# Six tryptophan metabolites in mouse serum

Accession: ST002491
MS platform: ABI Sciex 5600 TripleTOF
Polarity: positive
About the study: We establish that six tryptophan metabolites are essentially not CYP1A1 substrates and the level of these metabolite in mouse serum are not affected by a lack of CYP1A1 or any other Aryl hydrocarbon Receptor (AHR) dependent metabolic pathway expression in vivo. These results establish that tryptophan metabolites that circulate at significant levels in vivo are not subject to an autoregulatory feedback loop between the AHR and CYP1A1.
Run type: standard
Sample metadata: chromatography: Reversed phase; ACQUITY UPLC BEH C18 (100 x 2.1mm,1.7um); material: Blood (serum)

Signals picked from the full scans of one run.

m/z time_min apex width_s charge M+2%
801.5822 16.28 3.0e3 26 - -
401.2670 16.28 2.2e3 40 - -
742.5315 16.28 2.1e3 29 - -
851.5878 16.28 1.6e3 24 - -
352.2922 16.32 3.6e3 38 - -
823.0260 16.32 2.9e3 21 - -
811.0311 16.32 2.7e3 40 - -
802.0470 16.32 2.6e3 24 - -
775.5587 16.32 2.6e3 10 - -
783.0343 16.32 2.2e3 31 - -
824.5408 16.32 2.2e3 26 - -
791.5878 16.32 2.0e3 21 - -
766.0563 16.32 2.0e3 24 - -
793.5573 16.32 1.9e3 19 - -
892.6010 16.32 1.9e3 24 - -
386.1716 16.32 1.6e3 14 - -
744.4830 16.32 1.5e3 62 - -
725.5578 16.36 1.3e4 48 1 -
805.0078 16.36 4.0e3 43 - -
703.5756 16.39 1.5e5 50 1 -
870.5425 16.39 3.6e3 29 - -
826.5435 16.39 3.1e3 24 - -
802.5907 16.39 2.9e3 19 - -
836.0414 16.39 2.8e3 24 - -
720.5529 16.39 2.4e3 26 - -
839.5560 16.39 2.2e3 14 - -
184.0730 16.39 2.0e3 29 - -
747.5859 16.39 1.5e3 31 - -
380.2520 16.39 1.5e3 36 - -
343.2864 16.43 3.1e4 55 2 -
822.5542 16.43 6.0e3 19 - -
823.5507 16.43 5.1e3 31 - -
804.0228 16.43 4.4e3 21 - -
827.5995 16.43 3.7e3 21 - -
844.5280 16.43 3.6e3 26 1 -
824.5745 16.43 3.5e3 26 - -
896.5470 16.43 2.8e3 24 - -
401.7649 16.43 2.3e3 29 - -
380.2557 16.43 1.8e3 29 - -
371.7677 16.43 1.8e3 24 - -
876.5501 16.43 1.7e3 12 - -
807.5742 16.47 9.7e5 45 - -
802.5420 16.47 3.5e3 14 - -
502.4979 16.47 2.6e3 55 - -
799.5299 16.47 2.6e3 17 - -
402.2674 16.47 2.5e3 21 - -
502.3302 16.47 2.4e3 93 - -
650.4397 16.47 2.4e3 17 - -
769.5558 16.47 2.2e3 45 - -
743.5495 16.47 2.2e3 12 - -
833.5332 16.47 2.2e3 14 - -
788.5945 16.47 2.0e3 19 - -
874.5436 16.47 1.9e3 17 - -
868.5516 16.47 1.9e3 19 - -
352.7930 16.47 1.7e3 57 - -
812.5895 16.47 1.6e3 12 - -
806.6391 16.51 4.4e3 10 - -
400.7633 16.51 3.5e3 57 - -
795.5705 16.51 3.1e3 10 - -
771.6071 16.51 2.6e3 55 - -
826.5928 16.51 2.5e3 52 - -
796.5087 16.51 2.2e3 26 - -
764.5516 16.51 2.0e3 12 - -
387.1618 16.51 1.7e3 19 - -
854.5254 16.51 1.7e3 12 - -
768.5902 16.55 1.0e4 138 - -
431.7494 16.55 5.9e3 124 2 -
834.5332 16.55 3.8e3 40 - -
742.5728 16.55 3.6e3 19 - -
430.7501 16.55 3.5e3 50 2 -
767.5434 16.55 2.5e3 38 - -
746.4993 16.55 1.6e3 21 - -
817.5625 16.59 4.5e3 90 - -
807.0753 16.59 3.2e3 12 - -
906.5746 16.59 3.0e3 24 - -
783.0494 16.59 2.8e3 12 - -
415.7756 16.59 2.4e3 19 2 -
765.5630 16.59 2.3e3 40 - -
805.0351 16.59 1.8e3 24 - -
783.6472 16.59 1.6e3 26 - -
806.5710 16.63 9.0e5 100 - -
828.5526 16.63 5.9e4 119 - -
423.2637 16.63 5.0e3 126 - -
835.5341 16.63 4.5e3 38 2 -
850.5832 16.63 4.0e3 21 - -
856.5714 16.63 3.6e3 33 - -
746.5704 16.63 3.1e3 24 - -
832.5352 16.63 2.0e3 14 2 -
837.5293 16.63 1.9e3 52 - -
874.5869 16.63 1.8e3 14 - -
802.6042 16.63 1.6e3 12 - -
812.0253 16.67 5.1e3 17 - -
432.7501 16.67 4.3e3 107 1 -
829.0503 16.67 4.2e3 19 - -
806.0571 16.67 2.6e3 40 - -
826.0442 16.67 2.4e3 43 - -
906.5642 16.67 2.0e3 24 - -
769.5929 16.71 7.3e3 59 - -
822.5877 16.71 5.7e3 24 - -
816.5795 16.71 4.3e3 12 - -
